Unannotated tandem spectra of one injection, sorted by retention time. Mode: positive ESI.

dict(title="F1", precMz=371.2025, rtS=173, mass_to_charge=[59.063,88.111,147.065,311.290,312.299,353.296,353.321,354.303,354.347,371.204], ab=[100,6,7,10,69,11,6,5,15,49])

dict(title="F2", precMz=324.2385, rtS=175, mass_to_charge=[59.052,87.047,115.074,149.021,149.029,205.095,266.158,266.175,279.164,307.193], ab=[40,39,34,60,100,36,34,68,42,37])

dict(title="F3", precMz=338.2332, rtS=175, mass_to_charge=[59.063,60.062,60.084,101.059,149.022,191.120,251.181,324.171,324.214,324.240], ab=[100,9,27,6,16,8,15,7,12,6])

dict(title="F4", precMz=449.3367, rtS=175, mass_to_charge=[59.063,135.083,149.024,307.220,324.200,415.203,415.224,432.289,432.353,449.342], ab=[100,28,15,11,15,20,29,26,19,30])

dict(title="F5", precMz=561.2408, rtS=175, mass_to_charge=[266.176,281.137,338.226,415.203,432.303,432.353,449.321,449.338,449.362,561.238], ab=[9,5,6,12,6,6,8,8,12,100])

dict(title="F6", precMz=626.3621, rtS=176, mass_to_charge=[88.113,301.142,415.220,432.244,449.319,449.349,561.238,561.435,579.295,626.362], ab=[37,100,8,7,5,5,90,5,9,96])

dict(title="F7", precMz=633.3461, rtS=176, mass_to_charge=[59.063,301.142,415.217,435.168,449.333,491.202,561.238,561.418,579.290,626.362], ab=[10,59,8,3,4,3,67,5,10,100])

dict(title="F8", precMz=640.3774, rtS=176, mass_to_charge=[102.129,301.143,415.210,546.281,561.239,579.296,626.359,633.363,633.474,640.371], ab=[6,25,3,4,32,5,66,100,4,27])

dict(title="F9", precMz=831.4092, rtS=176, mass_to_charge=[301.142,553.251,561.240,579.290,626.365,633.360,633.474,640.372,640.409,831.407], ab=[15,100,13,3,26,36,3,16,4,11])

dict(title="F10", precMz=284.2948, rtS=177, mass_to_charge=[88.112,123.038,149.022,150.027,151.029,205.089,207.091,281.162,281.187,284.293], ab=[3,4,44,64,84,3,9,5,4,100])

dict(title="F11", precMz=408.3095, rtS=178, mass_to_charge=[149.023,151.030,195.121,250.177,284.297,311.290,370.371,374.290,391.339,408.310], ab=[32,12,21,14,100,46,38,33,11,14])

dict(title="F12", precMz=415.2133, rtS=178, mass_to_charge=[119.085,149.023,195.124,236.164,284.295,311.299,370.383,391.339,408.315,408.371], ab=[53,38,30,22,100,38,23,24,23,22])

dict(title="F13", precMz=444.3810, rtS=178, mass_to_charge=[59.063,149.027,250.178,284.294,311.299,370.374,391.336,415.224,415.330,427.351], ab=[100,16,16,53,26,30,16,16,15,14])

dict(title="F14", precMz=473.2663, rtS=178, mass_to_charge=[59.063,88.113,284.300,311.297,374.294,391.298,391.339,408.302,415.286,444.382], ab=[100,22,95,40,18,16,29,18,17,60])

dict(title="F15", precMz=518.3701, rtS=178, mass_to_charge=[159.066,284.295,311.293,370.362,381.296,441.319,444.387,473.264,473.345,518.366], ab=[100,29,28,21,65,28,43,86,22,40])

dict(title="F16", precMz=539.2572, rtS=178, mass_to_charge=[159.066,284.302,381.302,441.327,444.385,473.264,473.289,473.330,518.367,539.252], ab=[96,24,100,25,34,65,19,22,52,34])

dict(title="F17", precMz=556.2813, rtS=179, mass_to_charge=[159.066,159.079,381.303,441.324,444.381,473.264,518.373,539.258,539.470,556.278], ab=[59,45,100,50,57,75,64,87,28,27])

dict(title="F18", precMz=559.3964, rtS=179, mass_to_charge=[159.065,357.073,370.372,381.298,473.263,518.384,539.264,556.428,556.454,559.401], ab=[37,34,33,73,45,50,100,35,35,84])

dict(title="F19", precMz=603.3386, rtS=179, mass_to_charge=[59.063,381.298,444.371,473.265,483.201,518.370,539.249,556.441,559.399,603.339], ab=[20,44,15,42,15,17,37,18,49,100])

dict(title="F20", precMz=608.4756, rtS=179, mass_to_charge=[309.280,381.298,435.177,518.372,539.267,556.448,559.399,591.452,603.332,608.472], ab=[78,17,14,12,15,18,20,28,66,100])

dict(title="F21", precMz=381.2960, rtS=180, mass_to_charge=[102.127,149.025,205.087,225.152,279.097,337.234,337.277,337.293,366.268,381.294], ab=[37,56,18,26,20,26,20,16,92,100])

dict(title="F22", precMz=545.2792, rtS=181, mass_to_charge=[119.086,133.064,183.041,229.002,263.129,397.200,411.182,435.168,531.277,545.282], ab=[8,4,7,12,8,9,6,36,100,13])

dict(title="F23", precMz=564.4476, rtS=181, mass_to_charge=[229.003,309.280,397.200,419.186,435.170,531.272,545.283,547.418,553.258,564.449], ab=[4,20,2,5,13,27,6,4,100,18])

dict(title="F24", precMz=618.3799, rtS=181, mass_to_charge=[88.113,309.280,531.277,553.259,564.450,569.239,569.400,569.423,589.326,618.374], ab=[11,14,18,47,11,9,7,5,100,15])

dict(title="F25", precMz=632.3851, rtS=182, mass_to_charge=[309.280,435.173,531.283,545.278,553.258,564.441,569.235,589.326,618.381,632.380], ab=[15,10,15,8,52,11,12,100,21,55])

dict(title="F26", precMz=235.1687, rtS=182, mass_to_charge=[57.074,175.147,175.167,179.095,211.180,218.111,228.142,228.203,228.232,235.171], ab=[23,6,4,4,4,4,9,18,10,100])

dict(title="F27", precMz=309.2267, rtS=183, mass_to_charge=[59.051,175.154,209.190,228.169,228.213,235.168,247.243,265.250,283.268,291.283], ab=[25,29,19,17,17,100,28,38,73,34])

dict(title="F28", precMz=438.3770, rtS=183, mass_to_charge=[235.172,239.146,283.264,309.102,309.218,342.097,359.210,359.330,359.373,438.380], ab=[80,43,50,24,24,26,70,42,100,22])

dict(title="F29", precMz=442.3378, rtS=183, mass_to_charge=[59.066,155.006,235.169,239.147,283.270,359.213,359.375,425.324,438.211,438.383], ab=[38,36,40,61,70,83,100,36,76,56])

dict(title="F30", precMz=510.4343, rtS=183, mass_to_charge=[133.085,184.071,235.171,239.145,359.372,425.312,438.211,442.336,449.383,466.416], ab=[40,29,28,33,28,38,36,43,100,79])

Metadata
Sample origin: Mus musculus
Time: 1 year old
Material: retinal tissue
Genotype: Abca1/Abcg1 double knockout, rod specific
Project: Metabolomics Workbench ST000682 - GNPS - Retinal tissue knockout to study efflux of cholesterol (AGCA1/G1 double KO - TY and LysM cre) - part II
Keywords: Metabolomics Workbench, ST000682, MS analysis
MassIVE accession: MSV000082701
